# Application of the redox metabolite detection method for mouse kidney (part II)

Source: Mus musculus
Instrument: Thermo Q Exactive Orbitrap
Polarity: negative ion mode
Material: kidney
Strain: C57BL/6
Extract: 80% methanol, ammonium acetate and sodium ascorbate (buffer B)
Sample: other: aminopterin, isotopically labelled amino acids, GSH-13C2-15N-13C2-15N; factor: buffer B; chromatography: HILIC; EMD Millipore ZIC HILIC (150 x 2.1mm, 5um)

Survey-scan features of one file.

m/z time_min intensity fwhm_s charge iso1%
257.067 2.95 1.6e5 16 - -
874.679 2.95 9.8e4 50 - -
132.868 2.95 7.4e4 36 - -
262.057 2.95 7.0e4 15 - -
207.139 2.95 6.4e4 53 - -
747.521 2.95 5.2e4 6 - -
96.009 2.95 5.0e4 7 - -
255.051 2.95 4.8e4 4 - -
185.046 2.95 4.7e4 16 - -
172.025 2.98 2.7e5 15 - -
188.093 2.98 2.0e5 19 - -
400.098 2.98 1.5e5 21 - -
291.036 2.98 1.4e5 15 - -
144.030 2.98 1.2e5 22 - -
277.056 2.98 1.1e5 12 - -
125.900 2.98 8.1e4 16 - -
404.762 2.98 7.0e4 4 - -
417.119 2.98 6.3e4 16 - -
796.566 2.98 6.2e4 7 - -
153.092 2.98 5.7e4 38 - -
156.030 2.98 5.3e4 19 - -
232.046 2.98 5.2e4 9 - -
105.989 2.98 5.0e4 19 - -
190.036 3.00 3.5e5 18 - -
142.051 3.00 1.4e5 15 - -
740.523 3.00 5.9e4 9 - -
277.144 3.00 5.6e4 4 - -
239.202 3.00 4.7e4 7 - -
190.054 3.03 1.8e5 18 - -
134.061 3.03 7.8e4 19 - -
243.135 3.03 7.2e4 17 - -
303.036 3.03 7.1e4 12 - -
225.186 3.03 6.3e4 10 - -
173.046 3.03 5.5e4 18 - -
193.123 3.03 5.2e4 10 - -
297.244 3.03 4.9e4 4 - -
392.102 3.05 4.7e4 6 - -
107.934 3.05 1.4e5 107 - -
297.073 3.05 1.2e5 17 - -
141.019 3.05 8.3e4 16 - -
152.072 3.05 7.4e4 21 - -
149.994 3.05 6.5e4 34 - -
386.073 3.05 6.4e4 14 - -
156.943 3.05 6.3e4 39 - -
206.039 3.05 5.8e4 13 - -
199.000 3.05 5.5e4 22 - -
220.147 3.05 5.4e4 10 - -
320.143 3.05 5.3e4 10 - -
167.046 3.08 4.8e4 16 - -
123.056 3.08 4.8e4 7 - -
146.028 3.10 4.2e5 6 - -
319.140 3.10 2.7e5 19 - -
201.113 3.10 1.4e5 19 - -
94.984 3.10 6.1e4 21 - -
127.015 3.13 1.0e5 12 - -
189.113 3.13 7.2e4 16 - -
185.118 3.13 5.8e4 13 - -
201.077 3.13 5.6e4 6 - -
191.108 3.13 5.2e4 24 - -
143.035 3.15 1.2e5 30 - -
198.954 3.15 9.2e4 65 - -
137.024 3.15 6.9e4 27 - -
111.045 3.15 6.4e4 34 - -
103.040 3.15 5.8e4 22 - -
243.015 3.15 4.6e4 4 - -
201.124 3.18 1.1e5 21 - -
186.114 3.18 9.0e4 16 - -
304.079 3.18 8.6e4 13 1 21
182.010 3.18 7.3e4 37 - -
192.067 3.18 6.0e4 12 - -
118.059 3.18 5.8e4 15 - -
154.015 3.18 4.8e4 21 - -
260.150 3.20 1.1e5 16 - -
173.009 3.20 1.0e5 42 - -
327.072 3.20 8.4e4 11 - -
228.015 3.20 7.9e4 12 - -
241.083 3.20 7.6e4 9 - -
169.062 3.20 7.6e4 16 - -
99.045 3.20 6.4e4 61 - -
188.072 3.20 6.1e4 13 - -
155.046 3.20 5.1e4 7 - -
276.931 3.20 5.0e4 7 - -
127.897 3.20 4.9e4 7 - -
176.039 3.22 2.9e5 16 - -
203.050 3.22 2.7e5 18 - -
130.999 3.22 1.9e5 15 - -
283.057 3.22 1.2e5 15 - -
317.052 3.22 6.6e4 19 - -
244.046 3.22 5.6e4 10 - -
155.071 3.22 5.3e4 22 - -
174.023 3.25 9.8e4 18 - -
163.025 3.25 8.2e4 25 - -
299.041 3.25 7.6e4 12 - -
169.992 3.25 6.4e4 27 - -
327.233 3.25 5.3e4 4 - -
377.037 3.25 5.1e4 13 - -
151.076 3.25 4.6e4 12 - -
213.012 3.27 1.4e5 18 - -
188.002 3.27 1.3e5 12 - -
131.035 3.27 1.2e5 28 - -
159.030 3.27 7.3e4 19 - -
220.147 3.27 5.9e4 6 - -
122.025 3.27 5.1e4 10 - -
220.029 3.27 5.0e4 6 - -
796.565 3.27 4.8e4 9 - -
199.000 3.27 4.6e4 12 - -
404.193 3.30 4.3e5 19 1 25
199.997 3.30 2.3e5 16 - -
86.000 3.30 1.4e5 120 - -
261.025 3.30 1.2e5 16 - -
202.036 3.30 1.2e5 33 - -
174.077 3.30 9.2e4 16 - -
125.900 3.30 6.8e4 9 - -
194.869 3.30 6.7e4 46 - -
186.077 3.30 6.7e4 13 - -
244.985 3.30 5.7e4 18 - -
116.929 3.30 5.3e4 16 - -
172.970 3.30 4.9e4 19 - -
91.040 3.32 8.3e4 33 - -
321.156 3.32 7.1e4 12 - -
330.047 3.32 5.9e4 12 - -
187.061 3.32 5.9e4 62 - -
885.554 3.32 5.7e4 12 - -
154.947 3.32 5.5e4 30 - -
191.020 3.35 3.8e5 18 - -
236.023 3.35 5.8e4 15 - -
173.082 3.35 5.5e4 24 - -
126.020 3.35 5.3e4 19 - -
196.867 3.35 5.3e4 16 - -
364.985 3.35 4.9e4 10 - -
313.057 3.37 1.7e5 10 1 13
119.035 3.37 2.1e5 18 - -
248.079 3.37 1.9e5 16 - -
255.032 3.37 8.1e4 9 - -
153.092 3.37 5.5e4 12 - -
221.182 3.39 5.5e4 4 - -
182.964 3.40 2.1e5 173 - -
151.051 3.40 1.9e5 15 - -
231.077 3.40 1.6e5 16 1 24
149.995 3.40 9.1e4 13 - -
72.993 3.40 8.9e4 22 - -
125.900 3.40 7.9e4 6 - -
139.077 3.40 6.2e4 13 - -
155.994 3.40 6.0e4 12 - -
240.051 3.40 5.7e4 4 - -
172.025 3.40 5.5e4 13 - -
261.088 3.40 5.4e4 10 - -
88.988 3.40 5.3e4 25 - -
156.030 3.40 4.8e4 16 - -
231.135 3.42 9.1e4 18 - -
271.046 3.42 9.0e4 11 1 23
373.042 3.42 8.8e4 15 - -
250.153 3.42 6.1e4 4 - -
292.068 3.42 6.0e4 4 - -
127.040 3.42 6.0e4 13 - -
225.186 3.42 5.7e4 10 - -
291.036 3.42 5.6e4 10 - -
140.035 3.42 5.5e4 16 - -
425.103 3.44 1.0e5 22 1 40
113.036 3.45 2.1e5 13 - -
168.030 3.45 1.3e5 16 - -
204.034 3.45 8.9e4 13 - -
316.068 3.45 7.0e4 13 - -
110.025 3.45 6.4e4 61 - -
163.113 3.45 6.2e4 24 - -
240.033 3.45 4.8e4 6 - -
194.082 3.45 4.7e4 10 - -
193.062 3.45 4.7e4 9 - -
276.932 3.45 4.6e4 15 - -
142.051 3.47 1.8e5 19 - -
160.949 3.47 1.1e5 87 - -
179.989 3.47 7.0e4 16 - -
179.994 3.47 6.9e4 15 - -
233.191 3.47 4.7e4 4 - -
72.970 3.50 9.9e4 86 - -
228.932 3.50 9.5e4 28 - -
225.150 3.50 9.2e4 19 - -
98.025 3.50 7.2e4 15 - -
161.082 3.50 6.6e4 7 - -
244.906 3.50 6.0e4 6 - -
239.202 3.50 5.8e4 12 - -
345.047 3.50 5.8e4 15 - -
71.014 3.52 3.8e5 10 - -
137.036 3.52 2.7e5 19 - -
138.056 3.52 2.2e5 18 - -
206.950 3.52 7.2e4 28 - -
185.000 3.55 3.9e5 10 - -
143.071 3.55 1.7e5 229 - -
258.062 3.55 7.4e4 9 - -
191.083 3.55 6.9e4 13 - -
404.762 3.55 6.0e4 4 - -
146.025 3.55 5.7e4 13 - -
184.968 3.55 5.6e4 18 - -
220.147 3.55 5.3e4 9 - -
99.009 3.57 2.6e5 18 - -
204.913 3.57 1.1e5 39 - -
242.221 3.57 6.3e4 10 - -
432.182 3.57 6.2e4 4 - -
151.077 3.57 5.6e4 6 - -
312.956 3.57 5.2e4 4 - -
330.047 3.57 4.9e4 4 - -
133.014 3.60 1.7e5 28 - -
250.057 3.60 1.4e5 27 - -
154.015 3.60 9.7e4 22 - -
212.056 3.60 8.1e4 16 - -
229.119 3.60 7.2e4 10 - -
282.908 3.60 6.7e4 6 - -
284.041 3.60 6.6e4 4 - -
116.080 3.60 6.5e4 16 - -
184.025 3.60 6.4e4 16 - -
239.017 3.60 6.2e4 4 - -
220.936 3.60 6.1e4 7 - -
225.186 3.60 5.4e4 6 - -
234.158 3.60 4.9e4 4 - -
96.977 3.62 3.7e5 19 - -
192.034 3.62 1.8e5 18 - -
235.121 3.62 1.5e5 3 1 3
160.025 3.62 9.9e4 12 - -
230.067 3.62 8.2e4 11 - -
125.900 3.62 8.1e4 16 - -
320.896 3.62 6.5e4 12 - -
281.078 3.62 5.2e4 4 - -
292.192 3.62 5.2e4 4 - -
249.171 3.62 5.0e4 4 - -
257.240 3.62 4.8e4 6 - -
255.032 3.62 4.6e4 4 - -
335.135 3.65 2.0e5 15 - -
137.941 3.65 1.8e5 196 - -
221.030 3.65 1.4e5 12 - -
220.065 3.65 1.3e5 4 - -
273.942 3.65 9.2e4 14 - -
268.991 3.65 8.4e4 6 - -
304.097 3.65 7.4e4 13 - -
312.955 3.65 6.9e4 4 - -
256.046 3.65 4.6e4 4 - -
105.936 3.67 2.9e5 324 - -
145.014 3.67 1.9e5 71 - -
138.020 3.67 1.6e5 130 - -
135.056 3.67 1.2e5 27 - -
372.029 3.67 9.4e4 10 1 7
223.028 3.67 7.6e4 7 - -
223.134 3.67 6.9e4 9 - -
149.097 3.67 6.7e4 12 - -
224.083 3.67 6.6e4 4 - -
91.040 3.67 6.3e4 6 - -
221.182 3.67 5.9e4 4 - -
244.906 3.67 5.4e4 9 - -
342.568 3.67 5.3e4 4 - -
265.164 3.67 4.7e4 4 - -
393.008 3.70 4.2e5 10 1 14
153.067 3.70 3.3e5 18 - -
123.056 3.70 2.6e5 12 - -
125.996 3.70 1.8e5 13 - -
269.987 3.70 1.7e5 14 1 22
133.087 3.70 1.1e5 98 - -
764.568 3.70 1.1e5 21 - -
394.965 3.70 8.9e4 10 - -
178.996 3.70 7.7e4 15 - -
127.040 3.70 6.8e4 9 - -
220.147 3.70 6.7e4 4 - -
172.142 3.70 6.4e4 19 - -
231.135 3.70 6.4e4 4 - -
114.020 3.70 5.9e4 6 - -
280.207 3.70 5.5e4 4 - -
284.905 3.70 5.1e4 4 - -
330.047 3.70 5.0e4 4 - -
267.160 3.70 4.7e4 6 - -
371.026 3.72 3.7e5 14 - -
204.067 3.72 1.4e5 6 - -
138.942 3.72 1.1e5 88 - -
227.071 3.72 9.6e4 33 - -
96.993 3.72 9.4e4 15 - -
229.119 3.72 8.6e4 6 - -
127.076 3.72 8.2e4 33 - -
239.202 3.72 6.2e4 4 - -
295.130 3.72 5.8e4 7 - -
257.981 3.72 5.6e4 7 - -
340.204 3.72 5.4e4 9 - -
246.983 3.72 5.1e4 6 - -
135.945 3.74 4.1e5 325 - -
263.107 3.74 7.5e4 3 - -
232.924 3.74 6.8e4 4 - -
853.585 3.74 6.6e4 16 - -
459.327 3.74 6.4e4 4 - -
320.896 3.74 5.8e4 7 - -
297.243 3.74 5.5e4 6 - -
342.567 3.74 5.4e4 4 - -
283.257 3.74 5.4e4 4 - -
221.082 3.74 5.0e4 4 - -
616.473 3.74 5.0e4 7 - -
223.134 3.74 4.6e4 9 - -
255.089 3.77 1.4e5 18 - -
96.985 3.77 1.1e5 83 - -
364.074 3.77 6.2e4 4 - -
110.025 3.77 5.2e4 7 - -
162.023 3.79 1.0e5 18 - -
102.056 3.79 9.4e4 13 - -
156.943 3.79 6.9e4 15 - -
116.080 3.79 6.3e4 7 - -
194.869 3.79 5.8e4 10 - -
137.024 3.79 5.6e4 15 - -
223.076 3.79 5.0e4 4 - -
144.030 3.82 2.2e5 21 - -
262.153 3.82 9.4e4 5 - -
326.188 3.82 9.0e4 11 - -
185.082 3.82 7.7e4 19 - -
846.592 3.82 6.4e4 7 - -
298.914 3.82 6.2e4 19 - -
157.051 3.82 5.8e4 6 - -
161.046 3.82 5.6e4 9 - -
215.020 3.84 9.2e4 12 - -
821.578 3.84 6.9e4 6 - -
149.995 3.84 6.3e4 12 - -
238.128 3.84 6.3e4 9 - -
199.000 3.84 6.0e4 7 - -
244.906 3.84 5.6e4 15 - -
220.046 3.87 4.1e5 19 - -
273.025 3.87 1.4e5 9 - -
244.985 3.87 5.4e4 13 - -
154.947 3.87 5.0e4 9 - -
363.573 3.89 1.9e5 9 - -
152.983 3.89 1.9e5 9 - -
182.989 3.89 9.8e4 12 - -
119.050 3.89 8.7e4 71 - -
232.046 3.89 7.1e4 16 - -
275.041 3.89 5.3e4 10 - -
240.871 3.89 4.9e4 4 - -
255.032 3.89 4.7e4 7 - -
331.031 3.91 8.4e4 14 - -
259.130 3.92 8.7e4 16 - -
235.954 3.92 7.3e4 4 - -
873.673 3.92 6.8e4 6 - -
113.061 3.92 6.8e4 22 - -
185.118 3.92 5.7e4 12 - -
319.067 3.92 5.6e4 13 - -
251.067 3.92 5.2e4 13 - -
367.359 3.92 4.7e4 4 - -
160.025 3.94 1.9e5 22 - -
100.040 3.94 1.2e5 19 - -
239.140 3.94 1.2e5 7 - -
125.900 3.94 9.1e4 16 - -
94.993 3.94 8.9e4 15 - -
104.043 3.94 7.1e4 12 - -
169.087 3.94 7.0e4 7 - -
842.561 3.94 6.4e4 13 - -
371.066 3.94 6.1e4 7 - -
170.028 3.94 5.7e4 7 - -
98.001 3.94 5.3e4 10 - -
150.002 3.94 5.1e4 7 - -
271.155 3.94 5.0e4 10 - -
220.029 3.94 4.6e4 4 - -
148.907 3.97 1.1e5 15 - -
125.036 3.97 7.0e4 12 - -
98.025 3.97 6.7e4 15 - -
107.050 3.97 5.2e4 7 - -
158.082 3.97 5.0e4 6 - -
225.186 3.97 4.6e4 15 - -
116.934 3.99 1.3e5 33 - -
134.008 3.99 1.2e5 9 - -
767.547 3.99 9.2e4 9 - -
183.103 3.99 8.7e4 15 - -
187.098 3.99 7.6e4 66 - -
109.041 3.99 7.5e4 9 - -
245.030 3.99 6.9e4 10 - -
248.972 3.99 6.4e4 4 - -
187.061 3.99 5.8e4 10 - -
231.051 3.99 5.6e4 9 - -
199.000 3.99 5.1e4 21 - -
200.020 4.02 3.1e5 24 - -
187.109 4.02 1.5e5 25 - -
344.036 4.02 1.2e5 3 - -
151.013 4.02 8.9e4 16 - -
220.147 4.02 4.9e4 13 - -
247.046 4.02 4.7e4 4 - -
211.016 4.04 4.3e5 25 - -
188.093 4.04 4.1e5 25 - -
146.908 4.04 2.5e5 15 - -
232.998 4.04 2.1e5 15 - -
457.134 4.04 9.9e4 15 - -
192.034 4.04 5.9e4 16 - -
137.036 4.04 5.7e4 18 - -
220.936 4.04 5.6e4 9 - -
287.041 4.04 5.5e4 4 - -
232.925 4.04 5.5e4 4 - -
239.202 4.04 5.5e4 7 - -
223.134 4.04 5.4e4 15 - -
221.155 4.04 5.0e4 12 - -
96.977 4.07 3.4e5 15 - -
379.076 4.07 3.2e5 13 - -
130.999 4.07 2.6e5 18 - -
252.029 4.07 1.6e5 15 - -
325.108 4.07 1.4e5 16 1 21
301.093 4.07 9.3e4 20 - -
131.071 4.07 9.1e4 31 - -
159.066 4.07 8.4e4 58 - -
72.970 4.07 7.0e4 55 - -
361.042 4.07 5.8e4 18 - -
387.166 4.07 4.9e4 9 - -
136.019 4.07 4.7e4 6 - -
111.056 4.09 2.2e5 30 - -
